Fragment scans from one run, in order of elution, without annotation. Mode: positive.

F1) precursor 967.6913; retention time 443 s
strong (>30%): 967.6899
medium (5-30%): 449.3228
weak (<5%): 173.0955 195.1045 309.1766 331.1864 347.1057 347.2132 357.1506 361.3984 380.3026 388.8530 396.3534 450.3317 451.3360 455.3494 505.3366 523.3728 529.2789 535.3563 692.4708 874.5420 937.9692 947.5796 963.5960 964.6449 965.5794 965.6237

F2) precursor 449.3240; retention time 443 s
strong (>30%): 449.3232
medium (5-30%): 191.1116 275.7579 335.3772
weak (<5%): 93.0857 108.0579 109.0607 131.0776 133.0956 184.0580 186.1303 187.1191 187.1490 221.2020 221.2227 245.2362 308.7362 319.2636 339.2264 355.3416 365.3178 382.2555 431.3197 443.5385 444.2591 447.2693 447.3156 447.3686

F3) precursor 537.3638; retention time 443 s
strong (>30%): 98.9838 107.0967 121.1031 121.1248 134.0770 142.0745 160.0825 171.0085 177.0206 183.1042 185.1116 199.0209 207.1021 237.0044 243.1449 257.2569 263.1267 281.1233 282.2948 299.0064 313.2845 314.2695 395.3672 477.3466 495.3541 519.3702 535.3581 535.4086

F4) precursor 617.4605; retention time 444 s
strong (>30%): 617.4603
weak (<5%): 317.1745 583.4343 615.4196

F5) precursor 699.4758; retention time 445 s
strong (>30%): 699.4756
medium (5-30%): 175.1100 181.1208 226.9530 237.0806 401.2283 404.2051 445.2397 447.1005 634.4565 695.4772 696.4586 696.4801 697.4738 697.5419
weak (<5%): 105.0731 139.0331 179.1086 241.1333 273.1845 361.1674 443.2154 509.3522 610.5732 633.4460 635.5388 662.9796 695.5300

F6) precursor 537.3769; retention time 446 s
strong (>30%): 537.3758
medium (5-30%): 105.0731 111.0758 124.0462 135.0873 149.0651 154.0886 185.1141 193.1151 209.0819 225.1169 225.1617 237.0623 250.0392 251.1126 259.1642 267.1121 268.1238 281.1292 314.2813 327.2871 369.2006 449.3656 452.2831 471.3496 534.3718 535.3535 535.3856

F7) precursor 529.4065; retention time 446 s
strong (>30%): 529.4082
medium (5-30%): 142.9398
weak (<5%): 105.0731 124.1304 153.1324 155.0677 158.0809 161.1357 179.1053 189.0142 191.1471 192.1932 213.1579 261.1753 275.1168 301.2349 305.7174 313.0695 335.2166 337.2689 359.6574 362.2794 395.3193 401.2442 405.2831 419.3526 439.3516 527.3648

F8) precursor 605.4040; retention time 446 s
strong (>30%): 449.3228 603.4263 605.4056
medium (5-30%): 64.0012 95.1052 96.9133 154.0072 171.1176 171.1488 190.0956 193.1262 198.1240 201.1500 209.1185 217.0425 219.2129 235.0952 250.1178 277.1440 302.8038 331.1564 349.1942 351.1555 373.1735 448.3315 507.3718 576.3760 603.3847

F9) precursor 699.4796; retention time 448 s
strong (>30%): 699.4763
medium (5-30%): 401.2310 402.2304 445.2429 637.4615 683.4630 696.4642 697.4611
weak (<5%): 149.1091 155.0902 163.1186 164.0469 207.0621 226.9488 227.1310 241.1924 322.6777 377.2648 389.2311 405.3421 427.2308 434.3566 467.3603 484.3672 605.1081 606.8312 684.4937 695.4446

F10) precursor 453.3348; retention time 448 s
strong (>30%): 453.3323
medium (5-30%): 95.0877 107.0839 109.1025 131.0858 133.1024 137.1288 143.0811 145.1009 156.0928 187.1485 189.1589 201.1660 203.1754 227.1866 421.2932 451.3361
weak (<5%): 46.0545 105.0699 119.0846 121.1043 150.1328 176.0349 188.1543 213.1592 225.1527 327.0928 412.3213

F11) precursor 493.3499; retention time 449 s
strong (>30%): 453.3329 493.3456
medium (5-30%): 115.0551 137.0729 155.0924 170.9953 227.1892 313.2721 343.8712 381.2800 421.3911 454.3362 455.3375 490.3123 491.3432
weak (<5%): 109.1021 130.9978 201.1048 212.0705 227.1443 288.9958 314.2865 359.1522 370.0263 375.2930 431.3605 451.6743 457.1765

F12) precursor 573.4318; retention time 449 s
strong (>30%): 573.4345
medium (5-30%): 142.9353 321.1714 453.3535 454.3601
weak (<5%): 152.0442 161.0524 185.1006 191.0289 224.1364 233.1308 239.0848 290.2081 303.0599 363.0746 364.9906 404.7250 461.7928 467.2658 469.3508 488.3239 493.3498 498.5540 534.8634 538.8580 553.6932 558.3399 564.2476

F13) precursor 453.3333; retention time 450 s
strong (>30%): 453.3334
medium (5-30%): 133.1012 187.1458 439.3510 451.3545
weak (<5%): 105.0709 130.0775 132.0558 132.0718 135.1171 147.0801 147.1169 173.1340 183.0284 189.1615 203.1805 217.1887 243.0823 261.1492 278.2592 293.8053 325.1711 335.2889 346.7085 364.2458 411.1909 411.3159 412.3288

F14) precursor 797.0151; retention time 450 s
strong (>30%): 793.5094 797.0173
medium (5-30%): 151.0770 184.0772 191.1496 245.0861 255.1777 255.2063 277.1921 305.1887 307.1267 311.2176 365.1331 366.1351 384.8913 401.2356 409.3421 464.2482 501.2808 505.2758 570.3424 684.1791 687.4286 750.9860 793.4581 794.4570 794.5206 795.5085

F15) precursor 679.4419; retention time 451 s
strong (>30%): 679.4422
medium (5-30%): 197.0766 211.0932 227.1279 401.2208 423.2013 491.3336 491.4088 505.3486 506.3531 677.4330
weak (<5%): 111.0796 123.1146 124.1216 125.0968 133.1025 313.2740 339.1532 365.1371 367.1749 424.1912 425.2456 469.3491 483.3659 492.3415 575.4080 675.4590 677.6066

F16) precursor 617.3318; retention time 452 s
strong (>30%): 617.3331
medium (5-30%): 142.9390 173.0952 239.0808 305.1699 317.1794 319.1950 497.3808 498.3905 615.4401
weak (<5%): 105.0834 128.0582 163.9245 166.1316 187.1490 221.0768 277.1068 287.1398 317.2390 322.2525 327.9173 329.3051 333.2030 387.7259 414.2986 426.3475 537.3686 582.3789

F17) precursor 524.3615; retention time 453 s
strong (>30%): 524.3615
weak (<5%): 139.0780 147.0788 152.9974 163.1127 175.9429 193.0780 203.1407 271.2003 284.8197 287.1636 323.2602 337.3029 366.0253 401.3138 467.7826 481.3280 483.3481 484.3484 507.7344 516.9163 518.7173 521.3486 521.3900 522.3774 522.4740

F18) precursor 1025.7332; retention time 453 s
strong (>30%): 1025.7349
weak (<5%): 181.0945 215.2450 223.1287 237.1049 243.1792 259.0782 341.2146 371.2244 473.3255 503.2993 505.3514 509.3084 534.3954 535.4072 561.3823 565.4066 589.3901 590.4029 591.4150 594.1715 597.4138 603.3945 659.4001 697.5197 956.5568 1023.5616 1023.6730

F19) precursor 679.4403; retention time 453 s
strong (>30%): 677.4658 679.4500
medium (5-30%): 99.0432 158.9600 167.1046 185.1388 211.0615 225.1054 230.9305 241.2110 251.1216 339.1314 353.3028 355.2931 365.1355 367.1862 367.2101 409.2992 421.2027 423.2015 497.0154 503.3171 506.3643 541.4148 603.4612 666.4467 676.4833 676.9692

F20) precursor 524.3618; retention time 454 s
strong (>30%): 524.3624
weak (<5%): 111.1158 123.1217 165.1156 203.0244 211.1278 223.0928 265.2825 313.2856 333.3481 351.2301 367.2853 427.3847 467.8123 474.1388 483.3421 484.3508 485.3613 486.3676 508.5812 515.9307 520.2177 521.3773 521.4482 522.1918 522.3950

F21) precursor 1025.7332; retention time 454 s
strong (>30%): 1025.7322
weak (<5%): 135.1244 161.0627 176.0826 226.9557 249.1472 281.9406 301.2093 321.1860 335.1659 341.3760 463.1702 485.3452 505.3455 506.3495 535.3331 543.3826 546.3951 552.2628 561.3749 575.1885 589.4030 591.4373 597.4214 679.4647 982.0626 1003.6606 1023.6600

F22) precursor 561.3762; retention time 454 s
strong (>30%): 561.3764
medium (5-30%): 249.1098 305.1381 331.1516 524.3581 559.4058
weak (<5%): 149.0970 191.0511 230.0036 235.0949 250.1086 274.0763 313.2759 315.1456 321.1611 333.1680 342.9984 343.8347 349.2680 352.1139 359.1827 419.2146 430.2589 478.7179 493.3451 545.3683 558.3734 559.3345

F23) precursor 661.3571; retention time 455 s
strong (>30%): 661.3552
medium (5-30%): 142.9397 151.0372 211.0964 333.1631 407.2376 541.4040 659.4487
weak (<5%): 179.1062 228.2067 244.1281 265.1022 283.1166 288.1752 303.1537 321.1611 335.1746 403.2088 405.3017 447.2818 514.2203 523.3557 542.4077 547.3645 557.4105 581.4001 648.4457 656.7791

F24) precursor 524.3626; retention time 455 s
strong (>30%): 524.3622
weak (<5%): 97.0662 144.0749 155.1843 177.0471 185.0820 195.1018 209.1228 265.1920 270.2448 387.2485 388.2500 438.0362 463.3803 480.2945 485.3133 485.3530 486.3578 486.8055 488.2764 493.3912 504.3257 516.8077 520.2445 521.3185 521.3806 522.3557 522.4025

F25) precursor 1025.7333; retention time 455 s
strong (>30%): 1025.7349
weak (<5%): 207.1394 211.0961 263.1268 277.2261 294.2426 349.1948 372.2258 375.1935 399.2914 424.3419 463.3008 463.3432 505.3475 524.4575 533.3823 539.3853 561.3774 562.4032 569.3236 622.4410 743.4381 779.3372 851.6016 1021.6586 1022.7271 1023.6242 1023.7198

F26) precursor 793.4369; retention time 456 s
strong (>30%): 793.4360
medium (5-30%): 673.4875
weak (<5%): 109.8596 142.9394 171.0996 199.2174 265.0981 279.2594 309.1361 331.1757 335.1837 362.3102 375.2205 376.1879 387.2476 429.2575 473.2908 480.8961 497.3745 499.2655 531.3657 674.4891 675.4890 789.5179 789.5406 790.5189 791.5391 791.6240

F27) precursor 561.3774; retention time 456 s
strong (>30%): 561.3760
medium (5-30%): 145.1151 159.0828 219.0586 225.0665 233.1081 249.1080 261.1500 263.1572 275.1712 285.2695 287.1454 291.1535 305.1329 306.7027 307.1464 307.1883 308.1915 309.1732 319.1794 369.2165 461.3294 493.4265 503.3304 515.3034 524.3710 525.3614 559.3732

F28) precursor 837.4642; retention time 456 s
strong (>30%): 837.4617
medium (5-30%): 195.0130 239.0877 417.2355 717.5102 718.5107 719.5089 834.5474 834.6067 835.5885
weak (<5%): 104.9041 157.0997 158.0862 163.0779 208.1423 283.1507 317.1683 321.2540 328.2452 341.1227 365.1433 370.3330 383.2160 388.2757 701.4271 816.5087 823.5674 833.6016

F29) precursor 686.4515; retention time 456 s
strong (>30%): 686.4508
medium (5-30%): 683.4710
weak (<5%): 112.1242 188.1051 235.0941 241.1028 248.7740 294.2835 353.2044 401.2122 423.3697 433.2241 435.1906 443.2957 481.3483 503.3228 557.3638 573.3683 603.4465 604.4369 617.3335 661.4352 672.9561 678.4766 682.5366 683.5698 684.4748 684.9030

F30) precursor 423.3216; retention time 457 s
strong (>30%): 423.3242
medium (5-30%): 91.0499 93.0723 112.9874 121.0941 128.0627 131.0867 160.0876 163.0753 164.1359 171.0372 173.1266 185.1387 193.7791 209.1935 229.0517 229.1961 235.0249 239.1953 249.1128 249.1913 257.1581 259.2478 297.1011 327.2983 352.2260 405.3459 410.8735

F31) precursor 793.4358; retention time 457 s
strong (>30%): 793.4380
medium (5-30%): 184.0749 387.2437 673.4928 674.4879 791.5367
weak (<5%): 125.9383 142.9383 209.1101 211.0961 233.1098 239.0923 249.0722 258.2306 309.1253 365.1420 388.2415 391.2186 416.3412 423.3305 477.3529 499.2831 501.4493 537.3245 671.6774 709.4919 783.3557 790.5083

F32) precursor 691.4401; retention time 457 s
strong (>30%): 505.3538 689.4587 691.4448
medium (5-30%): 209.0791 211.0909 212.0969 231.0332 248.7426 249.1077 250.1119 267.1514 317.2036 321.1291 335.1905 379.1712 404.2417 433.0602 435.2036 437.2140 438.2076 483.3641 503.3405 533.3807 671.4712 672.4720 687.4573 687.9697 688.4661

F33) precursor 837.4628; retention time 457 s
strong (>30%): 835.5743 837.4661
medium (5-30%): 149.0984 203.0782 207.0964 233.1204 234.1508 269.1084 284.1588 349.1947 430.9152 465.3655 503.3080 504.2899 507.3758 543.3414 603.3921 619.4194 645.3882 670.4256 717.5151 735.5051 776.6047 819.5342 833.5288 833.5815 834.5861 835.4844

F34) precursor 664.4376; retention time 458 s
strong (>30%): 664.4384
medium (5-30%): 661.4594
weak (<5%): 167.1070 169.1025 208.0790 233.0960 249.1064 267.1708 307.1832 329.7563 350.8128 351.2165 391.2814 413.2185 420.3349 475.4473 485.2532 505.3458 510.3361 569.4655 593.3957 618.0358 648.1948 657.6100 660.4618 661.2299 661.3399 662.4625

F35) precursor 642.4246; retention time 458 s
strong (>30%): 642.4252
medium (5-30%): 317.1712 639.4733
weak (<5%): 118.0240 155.1174 159.8838 209.1144 225.1708 229.1388 259.1708 293.2076 345.2067 347.2269 357.3234 361.2207 370.7998 391.2303 413.3296 477.3136 507.2726 529.3732 546.7437 559.3464 638.9430 639.4225 640.4464 640.4609 640.5718

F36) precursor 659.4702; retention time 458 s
strong (>30%): 659.4701
medium (5-30%): 97.0622 119.0849 137.1336 144.0939 146.0194 171.0605 176.1512 177.9637 205.0780 223.0602 229.1057 258.2529 313.2686 317.1657 333.1652 343.2155 361.2202 362.2002 362.2343 377.2027 405.2194 482.2922 590.8553 595.3979 624.3897 656.4477 657.4628

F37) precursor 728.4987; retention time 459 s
strong (>30%): 728.4989
medium (5-30%): 387.2471 554.3536 571.5126 642.4134 662.4824 664.4388 664.5150 664.9315 686.9715 724.4641 724.5633 725.4984 725.5887 725.7524 725.8255 726.1556 726.4874
weak (<5%): 137.0963 185.0358 225.0872 347.2168 374.2117 401.2289 471.1515 530.0002 686.4035 726.5566

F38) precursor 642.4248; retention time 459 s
strong (>30%): 642.4257
medium (5-30%): 317.1701
weak (<5%): 83.0916 109.1000 121.1050 131.0889 133.1047 153.0882 211.1032 232.1284 233.1097 247.2361 257.2280 283.2710 297.1899 315.1512 318.1754 349.2698 401.2307 405.2975 481.5062 496.4253 559.4119 593.6328 605.3812 639.4545 640.4582 640.7585

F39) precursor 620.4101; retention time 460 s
strong (>30%): 620.4114
medium (5-30%): 617.4357 618.4364
weak (<5%): 123.0825 153.0537 158.9698 187.1489 265.0977 265.1690 279.1282 283.0635 304.1758 319.2430 343.2042 347.2131 348.2332 367.3271 407.1732 449.3489 463.3398 519.3598 522.3533 549.3662 576.7487 590.9855 617.3743 617.5438 618.5267

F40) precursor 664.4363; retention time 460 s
strong (>30%): 661.4619 664.4426
medium (5-30%): 171.1020 184.1037 207.1734 209.0855 211.0923 251.1177 277.2787 293.1382 319.1881 323.1843 337.1272 337.1600 350.1128 351.1771 351.2127 365.1403 424.3396 503.3492 549.3503 620.8962 638.9527 641.1260 661.5399 661.9204 662.3566 662.4660

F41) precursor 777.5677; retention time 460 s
strong (>30%): 519.2932 774.5240 774.5814 775.5219 777.5584
medium (5-30%): 74.1076 226.9526 261.1272 267.1525 305.1024 307.1567 313.1998 349.1869 349.2687 361.1978 400.9138 421.2507 475.4081 498.3056 547.3341 591.4218 620.4112 621.4128 640.4414 773.5193 774.3768 775.6691 776.0384

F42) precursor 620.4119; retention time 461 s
strong (>30%): 620.4111
medium (5-30%): 617.4355 618.4388
weak (<5%): 123.0428 165.0900 191.0235 289.1987 291.2075 295.1503 315.1419 335.1870 337.1089 347.2215 363.1926 363.2190 393.2910 399.3863 415.2945 430.1308 463.3462 465.3444 532.4886 567.1234 599.4755 601.3589 611.1486 613.4317 617.3414

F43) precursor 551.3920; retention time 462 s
strong (>30%): 209.0772 549.3757 551.3897
medium (5-30%): 142.9788 147.1171 163.0396 211.0936 213.1289 227.1533 249.1517 265.1075 275.1174 285.2758 296.1521 307.2081 311.2953 323.1346 341.3059 347.1054 415.4607 446.3778 489.3221 490.6690 532.3669 548.3703 548.3992 549.4701 549.5024

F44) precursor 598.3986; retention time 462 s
strong (>30%): 598.3979
weak (<5%): 95.0877 171.1228 173.1332 195.1293 211.1218 226.9543 241.1776 272.1995 290.2919 315.1206 317.1713 321.2393 335.2129 345.2052 379.4224 452.9346 487.3357 489.0668 532.3921 533.3732 579.4594 583.9774 586.3103 587.9003 594.8298 595.4357 596.3912

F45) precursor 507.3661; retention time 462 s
strong (>30%): 507.3622
medium (5-30%): 95.0877 102.9740 121.0633 125.1013 195.1038 251.1268 313.2748 363.3096 505.3506
weak (<5%): 111.1136 113.0905 123.0824 155.1197 175.1127 190.0956 237.0929 249.1156 249.1469 285.8403 307.1411 314.2815 379.3140 406.7759 445.8149 464.2275 469.3228 494.6501

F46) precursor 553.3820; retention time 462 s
strong (>30%): 551.3902 553.3820
medium (5-30%): 550.3821
weak (<5%): 211.0931 341.3015 550.6368

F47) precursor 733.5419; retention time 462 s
strong (>30%): 733.5442
medium (5-30%): 202.8344 220.9475 235.1038 261.1217 265.1981 293.1210 355.2662 362.9837 385.2274 393.2305 395.2086 396.3677 403.2063 417.2171 449.2191 464.2575 493.3639 598.4028 647.4350 699.9679 729.4998 729.5124 729.9950 730.3522 730.4996 730.8521 731.5009

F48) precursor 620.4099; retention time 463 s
strong (>30%): 617.4354 620.4124
medium (5-30%): 143.1072 161.1408 171.0993 193.1234 245.1051 251.1315 305.1772 335.1763 337.1657 338.1794 360.2195 361.1992 364.0263 449.3167 504.3205 507.6125 517.3766 518.1368 549.3703 550.3772 551.3770 576.3761 585.3766 596.0672 616.9512 618.4371

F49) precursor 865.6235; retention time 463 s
strong (>30%): 865.6197
medium (5-30%): 149.1064 151.1090 163.1107 171.0993 239.0904 263.0876 285.1939 351.2170 357.2576 365.1413 371.0212 386.7706 403.1944 505.3685 535.4155 537.3682 550.3874 560.3669 595.4362 661.4293 751.4694 861.5439 861.6588 862.5653 862.6234 863.5181 863.5818

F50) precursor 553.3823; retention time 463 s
strong (>30%): 551.3902 553.3825
weak (<5%): 211.0953 341.3040 550.3805

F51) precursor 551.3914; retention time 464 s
strong (>30%): 549.3735 551.3909
medium (5-30%): 209.0753 211.0938 213.1158 341.2968
weak (<5%): 96.0850 107.0833 147.0808 209.1183 212.1006 228.1311 256.1699 307.2001 331.1908 389.2558 423.1682 425.3396 482.0992 503.3380 516.3627 549.3254

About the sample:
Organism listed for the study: Homo sapiens
Mass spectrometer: maXis
Preparation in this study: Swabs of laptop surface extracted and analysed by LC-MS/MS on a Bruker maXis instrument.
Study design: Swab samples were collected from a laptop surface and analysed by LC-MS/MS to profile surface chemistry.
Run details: setting: laptop surface; material: laptop surface swab
Data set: laptop v3
